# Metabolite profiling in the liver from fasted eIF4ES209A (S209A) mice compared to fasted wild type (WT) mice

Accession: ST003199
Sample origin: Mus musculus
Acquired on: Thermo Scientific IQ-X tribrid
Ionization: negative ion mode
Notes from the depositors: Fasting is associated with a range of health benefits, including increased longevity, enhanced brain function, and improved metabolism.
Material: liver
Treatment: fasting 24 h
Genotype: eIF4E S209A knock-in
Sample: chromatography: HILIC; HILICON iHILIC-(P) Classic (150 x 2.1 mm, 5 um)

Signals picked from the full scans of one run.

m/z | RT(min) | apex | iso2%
325.202 | 1.50 | 5.3e4 | -
88.988 | 1.50 | 4.9e4 | -
355.249 | 1.50 | 4.7e4 | -
225.186 | 1.50 | 4.6e4 | -
105.019 | 1.50 | 4.3e4 | -
293.150 | 1.50 | 4.2e4 | -
219.175 | 1.50 | 4.0e4 | -
103.004 | 1.50 | 4.0e4 | -
299.186 | 1.50 | 3.8e4 | -
153.092 | 1.50 | 3.6e4 | -
239.060 | 1.53 | 1.3e5 | -
125.097 | 1.53 | 1.1e5 | -
255.160 | 1.53 | 8.0e4 | -
369.265 | 1.53 | 6.7e4 | -
223.028 | 1.53 | 6.0e4 | -
221.155 | 1.53 | 5.1e4 | -
188.101 | 1.53 | 3.9e4 | -
146.046 | 1.53 | 2.4e4 | -
349.238 | 1.55 | 1.0e5 | -
409.236 | 1.55 | 9.8e4 | -
890.555 | 1.55 | 8.0e4 | -
298.275 | 1.55 | 6.9e4 | -
595.318 | 1.55 | 6.8e4 | -
721.480 | 1.55 | 6.6e4 | -
357.228 | 1.55 | 6.5e4 | -
265.137 | 1.55 | 6.5e4 | -
746.487 | 1.55 | 6.5e4 | -
719.465 | 1.55 | 6.4e4 | -
643.319 | 1.55 | 5.9e4 | -
745.481 | 1.55 | 5.6e4 | -
227.129 | 1.55 | 5.4e4 | -
96.284 | 1.55 | 5.3e4 | -
722.486 | 1.55 | 5.1e4 | -
312.226 | 1.55 | 5.1e4 | -
659.344 | 1.55 | 4.5e4 | -
93.617 | 1.55 | 3.3e4 | -
838.523 | 1.55 | 3.1e4 | -
96.286 | 1.55 | 3.0e4 | -
96.395 | 1.55 | 2.6e4 | -
631.348 | 1.55 | 2.5e4 | -
836.544 | 1.55 | 2.0e4 | -
622.372 | 1.58 | 1.3e5 | -
363.218 | 1.58 | 1.1e5 | -
671.465 | 1.58 | 1.1e5 | -
259.155 | 1.58 | 1.0e5 | -
211.134 | 1.58 | 1.0e5 | -
299.223 | 1.58 | 9.0e4 | -
353.233 | 1.58 | 8.9e4 | -
780.554 | 1.58 | 8.7e4 | -
176.113 | 1.58 | 8.7e4 | -
792.537 | 1.58 | 8.6e4 | -
440.265 | 1.58 | 8.4e4 | -
695.465 | 1.58 | 8.1e4 | -
90.951 | 1.58 | 7.1e4 | -
814.523 | 1.58 | 5.8e4 | -
197.118 | 1.58 | 5.6e4 | -
242.140 | 1.58 | 5.3e4 | -
149.108 | 1.58 | 5.3e4 | -
389.291 | 1.58 | 5.1e4 | -
419.257 | 1.58 | 5.0e4 | -
643.288 | 1.58 | 4.7e4 | -
484.274 | 1.58 | 4.7e4 | -
303.138 | 1.58 | 4.6e4 | -
723.495 | 1.58 | 4.3e4 | -
90.953 | 1.58 | 4.3e4 | -
754.538 | 1.58 | 4.0e4 | -
726.510 | 1.58 | 4.0e4 | -
260.132 | 1.58 | 4.0e4 | -
359.208 | 1.58 | 3.8e4 | -
341.197 | 1.58 | 3.7e4 | -
823.561 | 1.58 | 3.7e4 | -
261.134 | 1.58 | 3.6e4 | -
832.572 | 1.58 | 3.6e4 | -
724.500 | 1.58 | 3.4e4 | -
91.062 | 1.58 | 3.3e4 | -
218.457 | 1.58 | 3.0e4 | -
850.560 | 1.58 | 3.0e4 | -
725.510 | 1.58 | 2.9e4 | -
778.539 | 1.58 | 2.5e4 | -
485.327 | 1.60 | 1.3e5 | -
207.012 | 1.60 | 1.2e5 | -
799.560 | 1.60 | 1.2e5 | -
664.419 | 1.60 | 1.0e5 | -
187.098 | 1.60 | 9.2e4 | -
175.097 | 1.60 | 8.6e4 | -
154.100 | 1.60 | 6.4e4 | -
802.560 | 1.60 | 6.1e4 | -
328.189 | 1.60 | 5.9e4 | -
420.229 | 1.60 | 4.7e4 | -
542.252 | 1.60 | 4.5e4 | -
303.217 | 1.60 | 4.0e4 | -
617.273 | 1.60 | 3.7e4 | -
687.460 | 1.60 | 3.1e4 | -
783.568 | 1.60 | 3.0e4 | -
231.160 | 1.60 | 2.9e4 | -
797.545 | 1.60 | 2.9e4 | -
669.450 | 1.60 | 2.7e4 | -
297.207 | 1.60 | 2.6e4 | -
650.404 | 1.60 | 2.5e4 | -
215.092 | 1.60 | 2.2e4 | -
